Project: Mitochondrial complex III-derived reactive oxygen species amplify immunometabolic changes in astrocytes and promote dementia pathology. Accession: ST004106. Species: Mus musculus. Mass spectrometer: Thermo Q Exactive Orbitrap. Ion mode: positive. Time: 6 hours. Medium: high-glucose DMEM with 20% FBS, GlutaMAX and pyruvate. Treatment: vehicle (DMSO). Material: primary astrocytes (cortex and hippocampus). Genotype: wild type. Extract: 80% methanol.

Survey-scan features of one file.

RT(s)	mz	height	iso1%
208	124.063	4.1e4	-
210	336.289	6.8e4	-
212	167.048	3.5e5	-
214	79.029	1.9e5	-
219	79.029	2.1e5	-
222	167.092	1.9e5	8
222	96.064	4.1e4	-
227	260.185	3.0e5	17
231	164.016	8.1e4	-
232	184.979	3.8e4	-
234	128.953	3.6e5	-
235	240.143	6.6e4	-
235	168.946	4.0e4	-
236	126.066	1.1e5	-
238	134.060	2.5e5	-
238	188.091	4.6e4	-
238	254.110	4.4e4	-
240	245.099	2.1e5	11
240	223.117	1.2e5	-
240	204.993	8.7e4	-
243	207.081	8.2e4	-
244	170.072	1.3e5	-
244	232.129	8.3e4	-
244	144.927	7.2e4	-
244	170.070	4.6e4	-
244	84.057	4.2e4	-
246	258.169	4.7e4	-
247	79.029	2.5e5	-
247	170.095	1.4e5	-
248	153.078	3.5e5	10
249	124.075	1.4e5	-
251	154.086	1.3e5	-
251	196.077	7.5e4	-
251	84.057	4.6e4	-
253	214.087	1.8e5	11
253	304.211	1.1e5	-
253	171.078	9.5e4	-
253	213.091	4.5e4	-
255	170.074	1.6e5	-
256	274.054	4.2e4	-
257	217.154	4.5e4	-
261	440.053	4.4e4	37
264	148.096	2.5e5	7
264	272.185	1.3e5	-
265	302.195	4.7e4	-
266	459.035	5.3e4	32
266	753.082	4.3e4	63
266	415.000	3.9e4	43
267	399.026	2.3e5	29
267	283.122	2.1e5	16
267	459.085	1.2e5	44
267	374.170	6.7e4	-
267	142.097	3.7e4	-
269	500.061	5.4e4	32
269	478.079	4.7e4	36
269	174.148	4.3e4	-
269	84.057	4.0e4	-
271	168.065	8.1e4	-
273	159.076	2.4e5	-
273	199.119	1.3e5	-
275	122.071	4.6e4	-
275	86.023	4.0e4	-
277	101.071	3.4e5	-
280	206.117	3.8e4	-
284	118.122	6.5e4	-
291	244.154	1.4e5	12
291	176.105	6.2e4	-
293	175.029	6.1e4	-
293	266.138	4.4e4	-
294	208.118	3.8e4	-
297	240.101	4.8e4	-
297	286.014	4.2e4	-
301	150.112	1.3e5	-
301	203.139	9.6e4	-
301	151.061	6.1e4	-
303	85.076	4.8e4	-
306	160.133	3.3e5	9
306	286.996	7.4e4	-
306	84.057	3.9e4	-
307	264.032	6.5e4	-
311	273.059	1.1e5	-
315	251.077	1.9e5	-
315	224.029	5.5e4	-
315	325.064	5.4e4	-
319	84.057	3.7e4	-
326	190.049	6.0e4	-
326	209.051	6.0e4	-
327	200.103	3.2e5	8
327	183.076	1.9e5	8
327	137.059	1.0e5	-
330	222.084	1.4e5	-
331	222.007	4.3e4	-
334	276.180	2.8e5	14
335	236.095	1.0e5	-
335	115.086	8.6e4	-
335	118.082	4.0e4	-
338	114.061	9.3e4	-
338	165.045	5.2e4	-
338	114.060	3.9e4	-
340	114.061	1.3e5	8
